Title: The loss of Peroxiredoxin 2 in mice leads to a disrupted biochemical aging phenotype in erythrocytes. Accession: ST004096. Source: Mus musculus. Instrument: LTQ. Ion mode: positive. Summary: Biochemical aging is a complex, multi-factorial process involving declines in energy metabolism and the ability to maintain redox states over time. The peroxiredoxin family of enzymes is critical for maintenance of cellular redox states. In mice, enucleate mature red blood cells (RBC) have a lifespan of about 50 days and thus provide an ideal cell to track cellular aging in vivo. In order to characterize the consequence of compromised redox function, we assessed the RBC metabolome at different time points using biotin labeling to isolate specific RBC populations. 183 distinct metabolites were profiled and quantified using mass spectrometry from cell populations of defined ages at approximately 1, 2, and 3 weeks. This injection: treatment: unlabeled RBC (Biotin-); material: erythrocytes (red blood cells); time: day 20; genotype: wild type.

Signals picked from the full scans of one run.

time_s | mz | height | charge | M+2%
212 | 284.1 | 1.5e4 | - | -
212 | 311.1 | 1.5e4 | - | -
212 | 810.5 | 1.3e4 | - | -
212 | 266.1 | 1.3e4 | - | -
212 | 388.1 | 1.2e4 | - | -
212 | 292.2 | 1.0e4 | - | -
213 | 424.2 | 6.5e4 | - | -
213 | 447.9 | 5.5e4 | - | -
213 | 427.2 | 3.1e4 | - | -
213 | 428.2 | 2.8e4 | - | -
213 | 302.9 | 1.8e4 | - | -
213 | 297.1 | 1.7e4 | - | -
213 | 429.2 | 1.6e4 | - | -
213 | 604.1 | 1.5e4 | - | -
213 | 451.0 | 1.5e4 | - | -
213 | 608.8 | 1.3e4 | - | -
213 | 584.0 | 1.3e4 | - | -
213 | 309.0 | 1.2e4 | - | -
213 | 332.0 | 1.2e4 | - | -
213 | 528.4 | 1.1e4 | - | -
213 | 432.3 | 1.1e4 | - | -
213 | 466.3 | 1.0e4 | - | -
213 | 425.2 | 6.6e4 | - | -
213 | 423.1 | 6.5e4 | - | -
213 | 426.1 | 6.3e4 | - | -
213 | 596.0 | 6.2e4 | - | -
213 | 596.9 | 5.2e4 | - | -
213 | 415.1 | 4.5e4 | - | -
213 | 597.9 | 4.2e4 | - | -
213 | 598.9 | 3.4e4 | 1 | -
213 | 398.9 | 3.0e4 | - | -
213 | 331.0 | 2.0e4 | - | -
213 | 604.9 | 1.9e4 | 1 | -
213 | 375.6 | 1.8e4 | - | -
213 | 355.2 | 1.6e4 | - | -
213 | 607.0 | 1.6e4 | 1 | -
213 | 563.0 | 1.5e4 | - | -
213 | 602.1 | 1.4e4 | - | -
213 | 340.2 | 1.3e4 | - | -
213 | 310.1 | 1.2e4 | - | -
213 | 345.1 | 1.2e4 | - | -
213 | 370.2 | 1.1e4 | - | -
213 | 456.1 | 1.1e4 | 1 | -
213 | 359.6 | 6.1e4 | - | -
213 | 219.1 | 5.7e4 | - | -
213 | 363.3 | 3.4e4 | - | -
213 | 316.1 | 3.3e4 | - | -
213 | 448.9 | 3.2e4 | - | -
213 | 226.1 | 3.0e4 | - | -
213 | 565.1 | 1.5e4 | - | -
213 | 398.2 | 1.3e4 | - | -
213 | 344.0 | 1.3e4 | - | -
213 | 601.2 | 1.1e4 | - | -
213 | 589.6 | 1.0e4 | - | -
214 | 594.0 | 6.8e4 | - | -
214 | 416.2 | 4.5e4 | - | -
214 | 610.8 | 3.9e4 | 1 | 28
214 | 228.0 | 3.2e4 | - | -
214 | 591.6 | 2.9e4 | - | -
214 | 358.4 | 2.7e4 | - | -
214 | 375.1 | 2.2e4 | - | -
214 | 407.6 | 2.2e4 | - | -
214 | 564.1 | 1.6e4 | - | -
214 | 111.2 | 1.1e4 | - | -
214 | 134.2 | 7.7e4 | - | -
214 | 579.1 | 7.5e4 | - | -
214 | 610.2 | 4.1e4 | - | -
214 | 411.9 | 3.2e4 | - | -
214 | 465.0 | 2.5e4 | - | -
214 | 289.1 | 2.4e4 | - | -
214 | 592.9 | 2.0e4 | - | -
214 | 430.9 | 1.8e4 | - | -
214 | 759.0 | 1.6e4 | - | -
214 | 413.3 | 1.6e4 | - | -
214 | 406.0 | 1.0e4 | - | -
215 | 311.7 | 4.1e4 | - | -
215 | 310.6 | 2.5e4 | - | -
215 | 422.0 | 2.4e4 | - | -
215 | 313.9 | 2.1e4 | - | -
215 | 408.6 | 1.8e4 | - | -
215 | 315.7 | 1.5e4 | - | -
215 | 337.0 | 1.5e4 | - | -
215 | 338.1 | 1.1e4 | - | -
215 | 296.8 | 3.9e4 | - | -
215 | 298.0 | 2.6e4 | - | -
215 | 696.3 | 2.3e4 | - | -
215 | 307.1 | 1.8e4 | - | -
215 | 265.1 | 1.6e4 | - | -
215 | 464.0 | 4.6e4 | - | -
215 | 364.2 | 4.3e4 | - | -
215 | 357.2 | 3.4e4 | - | -
216 | 811.9 | 2.1e4 | - | -
216 | 425.5 | 1.3e4 | - | -
216 | 308.1 | 1.2e4 | - | -
217 | 410.6 | 3.5e4 | - | -
217 | 258.1 | 1.3e4 | - | -
217 | 388.1 | 1.2e4 | - | -
217 | 327.3 | 1.6e4 | - | -
217 | 322.3 | 1.5e4 | - | -
217 | 343.2 | 3.2e4 | - | -
